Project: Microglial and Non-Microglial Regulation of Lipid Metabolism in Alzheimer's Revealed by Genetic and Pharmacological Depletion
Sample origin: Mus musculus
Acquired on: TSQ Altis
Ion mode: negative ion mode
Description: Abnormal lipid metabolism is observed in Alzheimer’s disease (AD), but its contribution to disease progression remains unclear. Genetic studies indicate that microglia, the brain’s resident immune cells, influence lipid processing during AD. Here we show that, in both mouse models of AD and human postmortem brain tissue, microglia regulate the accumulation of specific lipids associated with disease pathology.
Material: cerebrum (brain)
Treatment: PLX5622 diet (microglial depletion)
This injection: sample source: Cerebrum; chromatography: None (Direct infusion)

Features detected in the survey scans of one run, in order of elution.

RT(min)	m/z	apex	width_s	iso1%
0.80	985.7	3.8e4	9	-
0.80	930.5	3.8e4	11	-
0.80	787.8	3.6e4	9	-
0.82	818.5	5.0e4	9	-
0.82	786.1	3.7e4	6	-
0.82	923.3	3.4e4	40	-
0.82	944.2	3.3e4	9	-
0.82	962.5	2.9e4	28	-
0.82	882.2	2.5e4	8	-
0.82	968.0	2.0e4	7	-
0.84	991.3	4.2e4	8	-
0.84	933.3	3.9e4	7	-
0.84	894.6	3.4e4	17	-
0.84	654.0	1.8e4	7	-
0.85	832.6	5.0e4	37	-
0.85	919.1	3.9e4	10	-
0.85	845.3	3.7e4	11	-
0.85	516.3	3.7e4	15	-
0.85	663.3	3.7e4	17	-
0.85	689.3	3.4e4	7	-
0.85	563.8	3.3e4	4	-
0.85	969.0	2.9e4	11	-
0.87	738.8	5.8e4	8	-
0.87	952.8	4.0e4	11	68
0.87	658.2	3.9e4	7	-
0.87	994.7	3.8e4	12	-
0.87	544.3	3.6e4	8	-
0.87	781.9	3.4e4	7	-
0.87	940.8	3.1e4	9	-
0.87	903.5	2.6e4	25	-
0.87	665.0	2.4e4	8	-
0.89	879.5	4.3e4	14	-
0.89	512.3	2.5e4	20	-
0.90	732.4	5.1e4	14	-
0.90	967.1	3.9e4	7	-
0.90	624.7	2.0e4	9	-
0.92	975.8	2.7e4	18	-
